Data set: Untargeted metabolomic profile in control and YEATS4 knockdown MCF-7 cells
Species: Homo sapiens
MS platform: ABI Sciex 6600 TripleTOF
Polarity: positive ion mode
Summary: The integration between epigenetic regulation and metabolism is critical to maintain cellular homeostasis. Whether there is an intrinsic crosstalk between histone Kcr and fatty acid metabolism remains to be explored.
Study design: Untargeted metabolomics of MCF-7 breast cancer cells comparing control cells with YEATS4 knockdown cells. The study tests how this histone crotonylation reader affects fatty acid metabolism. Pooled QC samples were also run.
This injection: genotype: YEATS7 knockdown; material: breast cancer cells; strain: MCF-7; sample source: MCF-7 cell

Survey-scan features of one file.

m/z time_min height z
316.333 1.04 3.1e3 -
258.230 1.05 8.0e3 1
254.257 1.05 2.1e3 1
283.185 1.08 6.1e3 1
765.562 1.08 2.2e3 -
151.101 1.09 1.9e3 -
803.585 1.09 1.5e3 -
854.604 1.11 4.0e3 -
273.450 1.11 2.6e3 -
256.272 1.11 2.2e3 1
211.107 1.11 1.8e3 -
722.586 1.11 1.3e3 -
206.145 1.12 2.8e3 -
211.104 1.12 1.9e3 1
246.161 1.13 2.6e3 -
120.069 1.15 3.3e3 -
280.172 1.15 2.3e3 -
327.020 1.15 2.1e3 -
147.085 1.15 1.5e3 -
393.301 1.17 4.5e3 -
227.183 1.17 1.9e3 -
838.664 1.17 1.7e3 1
70.067 1.19 8.5e3 -
261.139 1.19 1.4e3 -
246.251 1.20 4.4e3 1
244.272 1.20 2.4e3 1
355.077 1.22 5.9e3 1
887.672 1.22 1.3e3 -
242.293 1.26 2.5e3 1
300.213 1.31 3.1e3 1
147.060 1.32 1.3e3 -
219.104 1.32 1.3e3 -
218.219 1.34 2.1e3 1
577.542 1.34 1.9e3 1
359.148 1.34 1.3e3 -
214.261 1.35 3.2e3 1
281.117 1.35 1.4e3 -
538.186 1.36 2.5e3 -
163.128 1.36 2.3e3 -
173.076 1.37 2.1e3 -
211.115 1.38 3.0e3 1
857.624 1.38 1.7e3 -
549.510 1.38 1.4e3 1
547.494 1.38 1.3e3 -
888.682 1.40 1.6e3 1
859.640 1.40 1.5e3 -
296.146 1.41 3.8e3 -
237.204 1.41 1.5e3 -
776.555 1.42 1.6e3 -
890.701 1.43 1.8e3 1
821.621 1.44 2.5e3 -
114.094 1.44 1.7e3 -
327.214 1.45 2.6e3 -
314.104 1.45 1.8e3 1
830.604 1.46 9.9e3 1
147.082 1.46 2.1e3 -
860.652 1.48 8.6e3 -
344.241 1.48 5.3e3 1
864.678 1.48 4.8e3 -
309.150 1.48 2.0e3 -
820.618 1.49 4.5e3 -
818.603 1.49 3.5e3 1
828.588 1.49 2.7e3 -
285.108 1.49 2.0e3 -
253.118 1.49 1.6e3 -
842.601 1.49 1.3e3 -
83.062 1.50 1.8e3 -
254.221 1.50 1.7e3 -
824.647 1.50 1.4e3 -
863.671 1.52 1.2e4 -
154.073 1.52 1.5e3 -
135.059 1.53 5.8e3 -
861.655 1.53 4.6e3 -
822.634 1.53 3.7e3 1
865.683 1.53 1.9e3 1
288.210 1.53 1.4e3 -
272.304 1.54 2.8e3 1
848.651 1.54 2.3e3 1
829.596 1.54 1.8e3 -
796.617 1.55 6.9e3 -
107.063 1.55 5.6e3 -
625.543 1.55 2.8e3 -
385.288 1.55 2.3e3 -
649.544 1.55 1.3e3 -
811.638 1.58 1.3e4 -
793.589 1.58 6.2e3 -
388.269 1.58 4.9e3 1
797.620 1.58 3.2e3 -
84.046 1.58 2.7e3 -
258.168 1.58 2.6e3 -
802.570 1.59 3.2e3 1
83.012 1.59 1.7e3 -
626.547 1.59 1.4e3 -
794.603 1.60 1.2e4 1
814.665 1.60 3.3e3 1
282.289 1.60 3.2e3 1
684.235 1.60 1.4e3 -
812.647 1.62 7.6e3 1
300.301 1.62 3.1e3 1
557.309 1.62 1.6e3 1
